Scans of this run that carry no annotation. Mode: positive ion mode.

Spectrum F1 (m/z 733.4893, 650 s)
87.048:18 184.075:100 184.844:12 185.078:20 244.169:11 331.241:12 454.302:18 476.336:11 589.511:15 591.529:20 619.526:32 672.983:12 730.480:13 730.557:28

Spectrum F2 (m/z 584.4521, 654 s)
95.087:53 101.079:57 123.117:48 133.091:56 175.132:49 242.290:50 280.263:51 281.297:51 311.296:100 384.345:48 390.260:51 477.348:50 582.376:53 582.421:58

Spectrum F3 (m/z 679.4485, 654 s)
264.264:14 292.294:13 313.181:15 448.710:15 495.287:14 549.309:22 550.316:19 605.373:37 606.388:14 660.675:14 661.440:41 663.451:20 677.410:100 679.458:21

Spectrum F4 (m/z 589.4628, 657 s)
87.047:15 99.082:12 109.102:12 117.019:12 117.958:12 122.070:14 310.312:18 327.339:15 331.202:13 371.249:18 427.755:14 471.339:12 568.538:12 587.553:100

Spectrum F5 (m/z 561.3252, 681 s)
152.976:11 186.151:10 195.062:11 230.113:10 263.239:10 267.279:10 280.260:14 369.014:10 442.440:11 515.322:18 559.383:49 559.433:13 559.515:100 561.321:52

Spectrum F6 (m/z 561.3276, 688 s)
89.060:13 250.719:14 282.278:19 359.948:13 397.333:15 416.353:15 457.005:14 515.317:19 517.258:14 558.495:21 558.888:13 559.383:42 559.514:84 561.320:100

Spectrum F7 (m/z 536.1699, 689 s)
147.068:20 254.254:28 262.256:19 264.268:100 281.052:26 281.296:27 282.278:52 299.063:46 299.308:30 301.063:25 415.035:36 471.801:20 503.108:28 504.095:19

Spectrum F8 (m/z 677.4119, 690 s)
98.105:20 125.133:17 181.947:16 213.104:19 264.272:17 348.293:18 420.273:17 519.399:18 535.487:25 551.318:17 586.544:18 674.444:18 675.514:35 677.412:100

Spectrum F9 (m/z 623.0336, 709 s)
115.076:45 116.074:58 117.081:44 175.134:37 203.130:37 333.020:45 351.308:100 352.292:71 369.309:65 387.324:40 451.138:60 525.359:38 620.495:42 623.035:64

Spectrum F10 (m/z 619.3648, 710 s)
110.063:37 117.094:37 264.290:36 274.927:37 280.263:36 309.952:39 352.944:35 393.969:38 469.320:37 475.985:39 540.010:62 558.021:42 573.365:36 619.369:100

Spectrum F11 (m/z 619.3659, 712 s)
129.081:18 157.086:18 161.101:21 321.063:19 323.351:18 414.047:21 455.982:17 456.027:17 478.986:19 540.000:57 573.374:26 617.471:25 617.581:17 619.366:100

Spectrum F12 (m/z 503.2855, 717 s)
111.031:14 119.086:15 135.117:14 200.066:14 295.192:12 386.370:12 399.229:12 401.265:14 447.148:14 457.274:15 465.341:13 483.228:17 501.319:13 503.283:100

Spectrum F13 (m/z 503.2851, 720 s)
219.050:12 250.253:12 371.163:12 416.247:13 445.242:13 448.095:12 457.272:19 461.396:14 463.401:13 465.470:14 487.397:12 501.340:22 501.406:15 503.282:100

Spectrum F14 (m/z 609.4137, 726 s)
197.083:12 208.903:13 209.193:13 226.955:14 239.098:14 369.316:13 397.313:15 432.318:13 440.177:14 450.817:16 480.278:13 549.505:14 607.557:14 609.415:100

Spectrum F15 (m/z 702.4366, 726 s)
93.068:18 98.987:16 184.073:100 185.080:21 203.141:23 226.228:17 260.129:16 337.274:19 464.219:17 606.522:19 606.556:17 676.437:22 698.756:17 700.439:17

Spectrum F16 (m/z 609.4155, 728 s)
98.062:14 111.132:13 114.061:11 115.088:21 129.070:11 156.942:11 175.132:14 245.064:11 281.939:11 310.308:22 326.331:13 462.225:12 607.326:12 609.416:100

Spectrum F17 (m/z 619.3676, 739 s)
200.989:23 307.107:21 307.267:20 350.976:21 455.981:21 478.986:25 540.006:47 541.010:24 573.354:25 573.402:22 589.551:21 614.778:24 616.541:20 619.372:100

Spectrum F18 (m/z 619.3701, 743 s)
115.038:21 115.091:19 123.053:21 264.273:20 279.156:21 310.159:19 331.957:18 393.984:18 399.205:21 477.989:26 540.026:31 573.356:18 602.475:21 619.367:100

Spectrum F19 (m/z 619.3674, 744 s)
254.926:20 258.135:20 313.191:23 351.300:19 352.307:19 402.836:23 477.983:26 478.973:22 540.012:59 573.363:33 606.379:19 616.426:29 616.577:23 619.367:100

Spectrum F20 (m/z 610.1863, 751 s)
115.088:29 167.058:21 225.043:22 239.096:79 240.099:44 281.050:48 285.010:42 287.008:26 299.063:38 301.059:23 355.071:100 356.074:54 357.073:28 400.988:30

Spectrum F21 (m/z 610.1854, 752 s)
147.068:27 149.045:30 167.053:24 221.088:29 239.097:46 267.000:29 285.011:62 299.068:22 355.072:100 356.074:29 357.070:34 400.996:22 415.034:25 418.998:27

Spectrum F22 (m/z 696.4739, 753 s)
87.044:14 175.037:12 233.178:12 283.270:12 311.301:14 395.291:12 417.250:23 560.502:100 561.501:95 561.781:15 562.500:37 584.567:13 640.313:14 693.019:13

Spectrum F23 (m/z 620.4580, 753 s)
82.944:15 115.089:16 159.111:13 333.945:14 395.963:20 477.988:16 540.002:31 560.503:100 561.502:53 562.525:17 573.372:17 614.168:14 618.387:14 618.593:23

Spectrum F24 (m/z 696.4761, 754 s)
87.021:14 87.047:12 161.098:11 162.099:11 175.137:10 233.175:11 312.305:11 341.198:14 384.056:12 560.501:100 561.504:80 562.508:32 577.531:12 694.623:18

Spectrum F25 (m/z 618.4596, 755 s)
80.945:13 133.084:12 167.949:10 268.268:10 455.994:12 475.989:20 485.350:12 531.468:11 540.007:14 560.502:100 561.510:40 573.375:11 574.365:10 616.586:24

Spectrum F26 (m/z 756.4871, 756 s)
87.047:16 184.075:100 200.116:15 203.128:14 216.925:46 219.068:15 258.071:14 316.203:16 371.761:14 560.497:26 639.509:15 749.876:14 752.786:15 754.495:20

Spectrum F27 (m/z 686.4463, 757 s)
87.045:17 89.062:15 100.999:14 117.053:13 153.126:13 272.212:14 307.239:16 315.252:14 357.005:16 559.583:14 560.502:100 561.509:46 637.459:13 686.437:29

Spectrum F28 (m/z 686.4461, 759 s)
90.978:13 155.105:12 164.010:12 200.952:16 242.299:13 319.193:12 398.919:11 418.326:12 549.505:12 560.502:100 561.502:43 600.602:11 683.462:12 684.235:13

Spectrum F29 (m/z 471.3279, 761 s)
134.985:9 135.117:13 211.074:13 249.154:13 251.992:11 268.013:13 286.823:10 343.129:11 421.372:12 427.244:9 428.305:11 429.264:13 469.682:11 471.327:100

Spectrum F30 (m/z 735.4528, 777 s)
109.098:15 184.075:50 185.078:15 186.129:17 203.131:19 315.171:15 330.062:16 437.374:14 551.323:16 552.332:18 608.397:16 647.413:17 663.444:24 735.448:100

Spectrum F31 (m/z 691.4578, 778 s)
97.068:10 264.259:8 280.267:10 495.285:16 552.350:8 607.367:10 607.396:12 686.426:14 687.443:52 687.548:16 688.444:100 688.542:11 689.446:44 691.459:15

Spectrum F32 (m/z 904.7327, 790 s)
98.985:16 108.062:17 143.847:18 157.119:18 182.194:18 242.287:100 243.292:61 244.117:19 246.270:16 247.170:50 283.023:21 306.001:16 607.473:18 663.452:16

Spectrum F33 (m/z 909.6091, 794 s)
112.899:16 124.086:79 207.999:17 242.285:33 243.300:16 247.169:100 283.017:16 324.940:17 381.203:17 536.696:16 552.339:16 599.237:24 725.550:18 907.510:22

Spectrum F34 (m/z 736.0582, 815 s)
115.038:10 141.078:7 322.930:8 356.146:8 467.029:9 506.344:8 571.815:9 593.304:7 594.326:8 598.734:8 603.427:8 644.013:100 645.012:14 646.032:8

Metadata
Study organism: Homo sapiens
MS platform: maXis
Preparation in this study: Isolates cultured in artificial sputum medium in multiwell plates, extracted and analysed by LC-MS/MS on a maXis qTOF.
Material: culture
Medium: artificial sputum medium
Study: CF Strains ASM Media
